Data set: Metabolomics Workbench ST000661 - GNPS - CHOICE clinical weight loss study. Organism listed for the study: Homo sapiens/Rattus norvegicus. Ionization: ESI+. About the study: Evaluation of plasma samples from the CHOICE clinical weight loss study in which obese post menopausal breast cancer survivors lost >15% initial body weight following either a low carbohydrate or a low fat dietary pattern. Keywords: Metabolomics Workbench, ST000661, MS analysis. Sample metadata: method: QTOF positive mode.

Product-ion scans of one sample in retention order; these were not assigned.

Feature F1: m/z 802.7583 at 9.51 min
184.0731 720, 505.4240 424, 507.4354 316, 517.4339 320, 520.5076 2109, 522.5250 2291, 538.5151 1257, 540.5318 715, 546.5273 649, 548.5331 274, 587.5005 303, 601.5208 462, 784.7553 1775, 802.7626 10000.

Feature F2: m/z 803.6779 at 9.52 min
221.0485 2280, 473.3291 3452, 520.5117 1007, 521.5150 1472, 523.5232 994, 683.5566 1025, 725.6191 1519, 743.4543 1986, 743.6225 10000, 785.6522 4438, 785.6778 1158, 785.7534 1581, 786.6663 1326, 803.6844 9819.

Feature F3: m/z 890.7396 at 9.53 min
569.4565 401, 571.4713 798, 573.4877 260, 575.5030 858, 577.5201 1219, 591.4965 10000, 593.4504 370, 593.5109 355, 595.4705 571, 597.4883 490, 603.5331 3522, 617.5145 2059, 873.6923 789, 873.7484 883.

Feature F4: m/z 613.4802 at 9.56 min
67.0650 366, 95.0909 327, 149.1313 273, 159.1136 282, 161.1288 284, 195.0332 234, 217.1910 659, 365.2614 427, 427.0054 1154, 488.0685 493, 613.4825 10000.

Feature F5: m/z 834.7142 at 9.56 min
184.0737 536, 521.4583 620, 523.4778 719, 547.4688 1410, 549.4843 1035, 549.5180 284, 575.5018 10000, 577.5170 914, 603.5290 682, 816.6646 397, 817.6842 579, 831.9969 211, 832.0844 211, 834.7172 8018.

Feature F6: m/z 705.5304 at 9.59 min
81.0759 2765, 184.0698 5208, 263.2387 7472, 265.2508 10000, 359.2584 5822, 423.2730 7894, 511.2859 5208.

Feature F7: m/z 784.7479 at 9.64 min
184.0735 3880, 186.0763 282, 262.2567 414, 264.2676 1435, 502.4927 1206, 528.5228 293, 530.5196 550, 725.5137 472, 784.7531 10000.

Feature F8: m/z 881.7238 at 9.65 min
535.4631 338, 575.4972 790, 576.5013 703, 587.5019 1133, 589.5107 533, 599.5107 269, 761.4997 1010, 773.5323 305, 796.6276 1032, 863.5688 323, 871.6763 1890, 871.7169 324, 871.7999 324, 881.7331 10000.

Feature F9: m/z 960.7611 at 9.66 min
339.2887 206, 613.4767 170, 615.4930 537, 647.5027 465, 649.5156 6182, 651.5378 495, 661.4777 228, 943.7375 1506, 960.7596 10000.

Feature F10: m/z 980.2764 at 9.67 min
221.0863 134, 281.0486 303, 341.0247 167, 355.0709 1154, 429.0812 333, 429.1007 416, 503.0944 867, 503.1186 180, 649.5145 1152, 920.0793 366, 980.2774 10000.

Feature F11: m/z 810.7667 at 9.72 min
184.0734 8399, 236.2369 712, 264.2686 1190, 308.2967 270, 523.4711 1027, 530.5264 1433, 549.4825 589, 551.5022 5648, 751.5347 415, 775.6208 353, 793.5610 357, 808.0200 659, 810.7656 10000.

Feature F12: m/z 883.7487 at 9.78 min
59.0646 794, 137.1363 148, 571.4686 2739, 572.7067 151, 573.4835 2705, 575.4951 189, 576.5175 266, 585.4786 229, 597.4862 1718, 599.5115 599, 689.5751 284, 823.4417 227, 851.7096 622, 883.7431 10000.

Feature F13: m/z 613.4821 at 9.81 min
116.9706 1176, 133.1034 941, 133.1194 627, 135.1164 316, 195.0343 1138, 217.2004 400, 613.4798 10000.

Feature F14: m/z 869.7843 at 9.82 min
571.4700 3551, 572.4745 6557, 573.4868 5356, 574.4893 10000, 575.5009 1163, 576.5041 1834, 595.4709 923, 596.4736 2202, 597.4871 2712, 598.4893 6692, 599.5010 894, 600.5051 2130, 834.7038 1033, 852.7136 8173.

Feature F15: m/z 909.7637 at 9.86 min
59.0655 549, 576.5147 83, 597.4829 140, 599.4865 98, 615.5259 100, 619.4540 86, 621.4816 98, 824.6449 72, 824.6807 718, 849.7266 117, 899.7078 1609, 899.7626 119, 906.8299 138, 909.7591 10000.

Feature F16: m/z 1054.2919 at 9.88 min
221.0848 543, 281.0526 568, 295.1057 203, 341.0185 297, 355.0707 1324, 415.0288 198, 429.0879 760, 503.1054 718, 577.1234 336, 669.4886 380, 693.4806 147, 973.7244 2678, 1037.2533 135, 1054.2916 10000.

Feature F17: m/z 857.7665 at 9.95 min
195.0363 1293, 535.4710 911, 536.4707 1151, 558.4580 586, 559.4705 760, 560.4705 1090, 562.4919 1062, 598.4878 823, 599.4998 565, 600.5045 1469, 601.5153 4135, 602.5194 10000, 839.7993 694, 840.7105 2018.

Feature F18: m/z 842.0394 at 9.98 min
237.2568 3417, 264.2699 2704, 366.3937 1062, 561.5622 3941, 561.5763 1314, 576.4987 1331, 578.5140 10000, 629.9808 8347, 630.0103 1392, 827.6948 1595.

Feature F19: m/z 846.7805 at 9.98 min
546.4613 2451, 547.4676 4551, 548.4743 6168, 549.4819 9626, 550.4910 9804, 551.4938 10000, 572.4739 6383, 573.4804 9738, 574.4893 7299, 575.4944 9449, 601.5093 4021, 602.5208 2488, 603.5247 3617, 829.7164 8266.

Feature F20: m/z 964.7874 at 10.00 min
617.5117 829, 619.5438 363, 623.5026 208, 625.5286 313, 649.5217 1165, 649.5497 266, 651.5339 2170, 653.5516 1531, 693.5409 220, 929.7211 191, 947.7539 610, 947.7828 802, 961.7100 582, 964.8004 10000.

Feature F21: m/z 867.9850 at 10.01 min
263.2563 3894, 264.2578 1977, 523.4666 2024, 562.4830 1049, 569.4581 1583, 578.5153 1596, 579.5260 10000, 580.5220 7916, 585.5716 1070, 586.5784 2066, 586.5913 1071, 587.5975 2144, 594.5112 1079, 597.4975 3244.

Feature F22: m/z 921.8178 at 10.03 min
573.4857 1598, 574.4901 2587, 575.5024 6188, 576.5057 10000, 599.5027 3263, 600.5051 5986, 602.5211 2723, 622.4888 2483, 623.5011 1860, 624.5050 3861, 626.5206 2269, 648.5052 2671, 650.5211 1559, 904.7444 6316.

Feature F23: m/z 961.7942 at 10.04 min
59.0664 410, 599.5082 108, 601.5327 129, 876.7066 3057, 876.7504 506, 901.7227 834, 903.7184 425, 903.7487 128, 926.7989 241, 961.7922 10000.

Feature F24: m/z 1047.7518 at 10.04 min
116.9697 786, 134.9752 213, 195.0361 10000, 649.5168 360, 651.5538 433, 697.5209 672, 902.6915 340, 1047.7476 9014.

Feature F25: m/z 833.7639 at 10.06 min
534.4561 2237, 535.4684 4101, 536.4742 7540, 537.4866 2577, 538.4869 4221, 559.4667 2393, 560.4754 5432, 561.4869 3391, 562.4885 5606, 573.4845 3017, 574.4900 6082, 575.5010 3776, 576.5047 10000, 816.7132 3160.

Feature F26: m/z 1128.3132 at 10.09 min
147.0632 127, 207.0329 88, 221.0843 284, 281.0512 515, 341.0177 403, 355.0705 1285, 369.1208 106, 415.0424 243, 429.0874 1313, 503.1032 496, 577.1170 132, 1095.2661 198, 1111.2736 350, 1128.3119 10000.

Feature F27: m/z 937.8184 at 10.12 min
59.0639 3931, 575.4960 282, 852.7081 10000, 920.7566 594, 934.8301 479.

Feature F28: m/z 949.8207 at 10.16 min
313.2547 567, 599.5008 2283, 600.5033 3915, 601.5164 2609, 602.5201 3940, 626.5211 743, 627.5249 785, 649.5125 1880, 650.5187 3908, 651.5318 3854, 652.5357 10000, 654.5516 661, 914.7643 654, 932.7732 9305.

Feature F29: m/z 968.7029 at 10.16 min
261.2221 89, 334.1647 202, 339.2860 136, 573.4873 500, 575.5010 1738, 577.5103 177, 599.5023 1181, 600.5074 226, 601.5210 632, 652.5424 141, 653.5501 94, 951.7993 170, 968.6884 10000.

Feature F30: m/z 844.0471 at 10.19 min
262.2482 1617, 263.2491 7023, 266.2771 3260, 563.4059 3557, 577.4257 10000, 586.5781 1210, 631.9897 7115.

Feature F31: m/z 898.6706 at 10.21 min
263.2376 340, 599.5025 7026, 601.5176 10000, 603.5322 620, 863.7443 355, 881.7569 3503, 895.9297 240.

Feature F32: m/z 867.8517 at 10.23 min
236.2371 2202, 237.2423 1016, 262.2534 951, 263.2634 672, 264.2685 7982, 265.2719 3320, 563.5027 655, 578.5236 985, 586.5902 3917, 587.5942 10000, 599.4969 2098, 613.6135 683, 855.7374 1533, 864.9922 649.

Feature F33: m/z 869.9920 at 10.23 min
237.2425 2002, 262.2557 2916, 264.2704 9295, 265.2727 7556, 553.5042 3058, 564.4999 2471, 573.4737 3113, 587.5939 8193, 588.6056 10000, 589.6074 4914, 591.5272 2529, 852.7659 5315, 867.0732 6889, 867.7231 4593.

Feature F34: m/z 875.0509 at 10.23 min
573.4860 861, 574.4910 2778, 575.4992 5661, 576.5066 8691, 577.5104 10000, 578.5219 3534, 579.5255 3547, 599.5032 1852, 600.5072 6944, 601.5106 8770, 602.5226 1453, 603.5248 1720, 839.7379 969, 857.7496 6613.

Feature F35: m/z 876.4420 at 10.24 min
574.4897 2766, 575.4979 5313, 576.5051 8469, 577.5106 10000, 578.5215 4921, 579.5244 4101, 599.5030 1782, 600.5070 5501, 601.5097 7922, 602.5146 2874, 603.5228 2060, 857.7542 1266, 858.7607 1970, 874.7695 1497.

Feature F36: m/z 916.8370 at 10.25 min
262.2520 885, 264.2705 236, 575.5012 844, 577.5172 222, 601.5107 429, 603.5352 1355, 605.5479 3026, 612.5035 167, 612.6035 1357, 614.6304 168, 617.5133 236, 898.8666 964, 899.7654 646, 916.8375 10000.

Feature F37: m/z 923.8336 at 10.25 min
311.2377 720, 575.5033 3201, 576.5062 4870, 577.5182 6670, 578.5219 10000, 601.5186 609, 602.5223 1064, 623.5024 1435, 624.5067 2990, 626.5226 1199, 649.5184 1946, 650.5222 4673, 906.7618 3827, 920.8476 690.

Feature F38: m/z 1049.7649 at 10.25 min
116.9696 423, 195.0364 9312, 623.5096 580, 671.4927 387, 903.7274 498, 953.7495 10000, 989.7606 209, 1049.7618 6387.

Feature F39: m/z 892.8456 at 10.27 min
262.2526 1512, 264.2681 404, 575.5009 205, 577.5170 3478, 605.5487 178, 612.4975 187, 612.6036 2123, 619.5251 214, 827.6547 181, 857.7054 267, 866.7253 506, 874.8511 183, 889.9277 359, 892.8404 10000.

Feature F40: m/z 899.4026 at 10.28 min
549.4841 760, 575.5037 2867, 577.5161 764, 597.4858 746, 599.5015 8182, 600.5062 1587, 601.5173 10000, 602.5209 1694, 603.5318 4821, 604.5340 951, 625.5159 3385, 863.7442 681, 881.7521 5653, 882.7581 1968.

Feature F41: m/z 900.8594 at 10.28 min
575.5002 1169, 576.5040 2627, 577.5079 2736, 599.4997 2676, 600.5048 6981, 601.5098 10000, 602.5202 7750, 603.5243 9935, 604.5356 4329, 605.5387 4428, 626.5189 2604, 627.5243 3861, 865.7496 1332, 883.7619 9843.

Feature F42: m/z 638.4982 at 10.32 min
163.1120 164, 174.0911 158, 297.1271 172, 428.3867 373, 439.3721 587, 563.4235 1421, 563.4637 332, 564.4161 380, 578.4360 529, 579.4510 1132, 605.4520 148, 620.4689 150, 621.3104 723, 638.4988 10000.

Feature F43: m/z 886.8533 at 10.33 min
263.2369 263, 563.4998 420, 575.4990 398, 587.5000 3667, 589.5157 10000, 591.5298 1283, 599.4991 5183, 601.5152 3305, 603.5308 408, 613.5167 701, 627.5345 290, 851.7512 322, 868.8448 788, 869.7533 2904.

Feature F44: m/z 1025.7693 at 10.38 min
116.9685 1142, 168.9868 551, 195.0364 8940, 678.5415 349, 680.5705 233, 879.7158 529, 879.7797 265, 965.6686 277, 979.7598 233, 979.7901 931, 1025.7559 10000.

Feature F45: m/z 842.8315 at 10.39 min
236.2377 1161, 250.2524 262, 264.2679 1644, 364.3541 176, 392.4211 109, 562.5940 87, 564.5161 394, 586.5915 1237, 842.8295 10000.

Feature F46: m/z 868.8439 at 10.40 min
236.2381 182, 250.2514 60, 262.2531 932, 264.2699 1016, 364.3573 84, 584.5743 71, 586.5917 737, 612.6078 1000, 612.6392 106, 614.6219 191, 866.0668 58, 866.0957 65, 868.8462 10000.

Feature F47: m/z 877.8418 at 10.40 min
265.2511 433, 575.5007 2119, 576.5049 4673, 577.5101 10000, 578.5152 9961, 579.5242 7777, 580.5270 5626, 601.5154 1901, 602.5206 4601, 603.5240 9503, 604.5277 7944, 605.5403 498, 860.7679 2207, 875.0068 493.

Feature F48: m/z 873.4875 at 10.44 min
575.5051 7913, 575.5216 2015, 577.5306 8887, 601.5136 5491, 601.5280 10000, 857.7562 4098.

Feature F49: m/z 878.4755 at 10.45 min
575.4996 903, 576.4955 603, 576.5145 2862, 577.5079 6789, 578.5133 7353, 579.5158 2979, 579.5624 1209, 580.5219 3090, 602.5212 3058, 603.5226 10000, 604.5236 4983, 605.5301 1235, 860.7742 1841, 874.9820 743.

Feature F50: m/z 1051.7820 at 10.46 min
116.9703 478, 168.9878 421, 195.0363 8135, 410.2969 179, 893.7513 1130, 905.7557 266, 984.7632 462, 1051.7690 10000.

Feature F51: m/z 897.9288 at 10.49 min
264.2698 385, 575.5114 533, 576.5023 556, 599.4969 590, 602.5192 409, 611.5011 321, 612.5104 390, 613.5128 367, 614.6119 551, 614.6331 390, 615.5301 414, 616.6349 299, 624.4959 810, 894.7565 10000.

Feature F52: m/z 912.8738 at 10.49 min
287.2388 1094, 551.5009 1249, 565.5159 1475, 591.5314 10000, 599.5001 1815, 611.5025 859, 613.5150 2268, 614.6213 692, 615.5308 2022, 625.5159 2321, 627.5334 766, 894.8573 3768, 895.7690 2683, 905.7488 4452.

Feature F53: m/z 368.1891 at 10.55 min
135.1144 10000, 147.1176 3794, 161.1316 5957, 163.1469 1998, 175.1487 2070, 201.1686 8872, 243.2133 2439, 245.2314 4900.

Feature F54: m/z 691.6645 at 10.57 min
147.1174 325, 161.1333 437, 175.1487 209, 243.2093 251, 369.3521 7715, 370.3556 10000.

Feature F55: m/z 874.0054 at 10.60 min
264.2712 4582, 265.2701 4007, 574.4924 1855, 575.4996 5790, 576.5059 10000, 578.5145 4077, 591.5464 1255, 599.5031 2798, 600.5081 9977, 601.5151 1898, 604.5340 1268, 616.6343 6336, 617.6370 8972, 856.7401 9652.

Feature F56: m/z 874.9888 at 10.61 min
265.2532 289, 313.2778 322, 549.4932 201, 573.4832 252, 575.5012 9104, 577.5162 8046, 601.5170 10000, 603.5305 970, 839.7431 403, 857.7538 1229, 871.9816 226.

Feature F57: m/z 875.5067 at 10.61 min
575.4930 2510, 575.5203 1127, 577.5177 10000, 578.4963 377, 601.4858 384, 601.5099 1495, 601.5296 576, 603.5322 6831, 603.5580 385, 859.7603 459.

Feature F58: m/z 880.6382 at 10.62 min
575.5010 637, 576.5078 1116, 577.5161 3000, 578.5184 6797, 579.5234 10000, 580.5269 3721, 581.5366 2018, 603.5331 1322, 604.5344 4424, 605.5380 6699, 606.5405 2421, 606.5741 392, 607.5480 851, 880.6301 473.

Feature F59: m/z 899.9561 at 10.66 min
264.2655 767, 577.5066 977, 577.5305 833, 578.5193 2472, 598.4708 702, 599.5049 1111, 600.5067 3865, 601.5200 1978, 602.5217 3578, 626.5144 1915, 882.7624 1367, 896.7750 10000, 896.9296 859, 897.0078 895.

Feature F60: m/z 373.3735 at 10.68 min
116.9676 5151, 138.1287 622, 145.1038 1275, 149.1240 1938, 164.1429 678, 176.1581 2107, 357.0797 10000.

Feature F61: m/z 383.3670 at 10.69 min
121.1012 467, 147.1149 772, 161.1413 1077, 301.2945 1105, 365.3166 406, 383.3625 10000.

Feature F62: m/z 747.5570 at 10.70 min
109.1064 107, 135.1205 158, 161.1385 129, 175.1541 135, 217.1961 150, 243.2086 159, 271.2366 112, 313.2780 120, 319.1963 4387, 337.2021 125, 369.3540 4136, 379.2175 1825, 671.5786 352, 747.5527 10000.

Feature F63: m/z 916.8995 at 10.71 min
575.5027 426, 589.5160 850, 591.5317 873, 601.5157 1019, 603.5322 4921, 615.5329 768, 617.5476 10000, 619.5630 2059, 629.5481 1590, 631.5590 366, 634.6462 859, 643.5605 575, 898.8865 403, 899.8007 865.

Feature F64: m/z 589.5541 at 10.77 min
85.1075 150, 95.0927 422, 395.0754 2366, 589.5509 10000.

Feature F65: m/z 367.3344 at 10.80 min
69.0754 421, 95.0875 329, 133.0982 389, 135.1194 883, 145.0982 305, 159.1161 851, 175.1495 446, 201.1635 239, 205.1898 483, 213.1598 1108, 259.2408 1086, 271.2394 972, 325.3107 1217, 367.3326 10000.

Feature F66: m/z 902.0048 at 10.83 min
578.5284 845, 579.5246 682, 580.5370 1146, 599.5073 749, 600.4973 1125, 601.5170 6226, 602.5219 9472, 603.5292 4453, 604.5347 5625, 616.5568 563, 627.5339 1589, 628.5449 966, 883.7640 10000, 884.7800 3219.

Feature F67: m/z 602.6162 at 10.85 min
133.1046 253, 252.2673 4643, 263.2375 178, 266.2890 536, 600.6056 403, 600.6281 940, 602.6224 10000.

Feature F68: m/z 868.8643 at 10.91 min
579.5334 2870, 580.5379 9271, 581.5402 10000.

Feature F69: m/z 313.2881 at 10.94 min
81.0727 717, 91.0538 2098, 135.1194 309, 147.1155 644, 149.0245 8101, 149.1293 648, 161.1366 1011, 175.1480 1405, 187.0460 726, 203.1833 3027, 205.0834 1140, 217.1969 782, 313.2881 10000.

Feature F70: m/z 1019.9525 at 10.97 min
147.1162 139, 161.1351 191, 257.2264 166, 259.2439 193, 367.3340 161, 369.3520 4463, 577.5096 157, 651.6171 209, 652.5392 167, 731.6718 207, 737.6877 379, 737.7095 231, 1002.8318 373, 1019.9462 10000.

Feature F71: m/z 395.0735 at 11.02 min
98.9401 508, 140.9887 1204, 201.0440 10000, 219.0562 964, 232.9815 471, 377.0665 470, 395.0712 6460.

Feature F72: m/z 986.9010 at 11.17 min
575.5020 273, 600.5040 110, 601.5196 669, 602.5180 186, 603.5358 626, 686.6124 242, 687.6241 1691, 688.6253 289, 689.6364 1021, 713.6377 241, 969.8726 347, 983.6797 112, 983.7770 112, 986.9020 10000.

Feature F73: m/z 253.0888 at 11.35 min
59.0648 4431, 88.9387 243, 114.9538 345, 116.9692 8457, 134.9793 667, 152.9882 282, 195.0363 10000, 253.0881 872.

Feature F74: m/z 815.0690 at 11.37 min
184.0762 464, 232.9847 405, 324.9110 531, 427.0113 5791, 445.0250 460, 603.0270 10000, 621.0374 8936, 797.0546 6523, 815.0624 4761.

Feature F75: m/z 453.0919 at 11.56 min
217.0172 3701, 259.0648 10000, 453.0942 2834.

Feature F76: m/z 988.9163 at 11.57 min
575.4997 406, 577.5163 111, 603.5338 1632, 605.5406 83, 631.5649 51, 687.6262 701, 689.6418 2268, 691.6586 758, 715.6562 528, 717.6775 158, 971.8931 65, 985.8354 54, 988.9178 10000.

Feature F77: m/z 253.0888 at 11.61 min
59.0646 4451, 88.9391 314, 114.9541 326, 116.9690 8179, 134.9792 627, 152.9896 299, 195.0362 10000, 253.0894 1031.

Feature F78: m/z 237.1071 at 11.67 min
88.9386 546, 114.9529 491, 116.9689 10000, 134.9791 838, 152.9895 284, 195.0363 8218.

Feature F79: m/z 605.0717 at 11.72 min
217.0180 10000, 411.0462 8237, 587.0564 347, 605.0737 1091.

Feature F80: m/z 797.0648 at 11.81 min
217.0172 223, 340.9006 283, 411.0435 296, 427.0111 1084, 500.9232 231, 560.9793 220, 603.0275 10000, 797.0563 5459.

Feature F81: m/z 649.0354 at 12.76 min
239.0001 2124, 352.8698 235, 455.0103 10000, 630.9914 1561, 649.0318 1591.

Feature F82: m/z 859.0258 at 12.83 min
448.9935 1379, 665.0031 10000, 859.0310 3914.

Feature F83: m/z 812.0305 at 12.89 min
441.9869 1046, 515.9014 396, 531.8923 218, 575.9564 349, 618.0034 10000, 812.0316 2639.

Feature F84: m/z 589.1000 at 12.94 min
201.0437 4097, 395.0719 10000, 589.1011 1503.
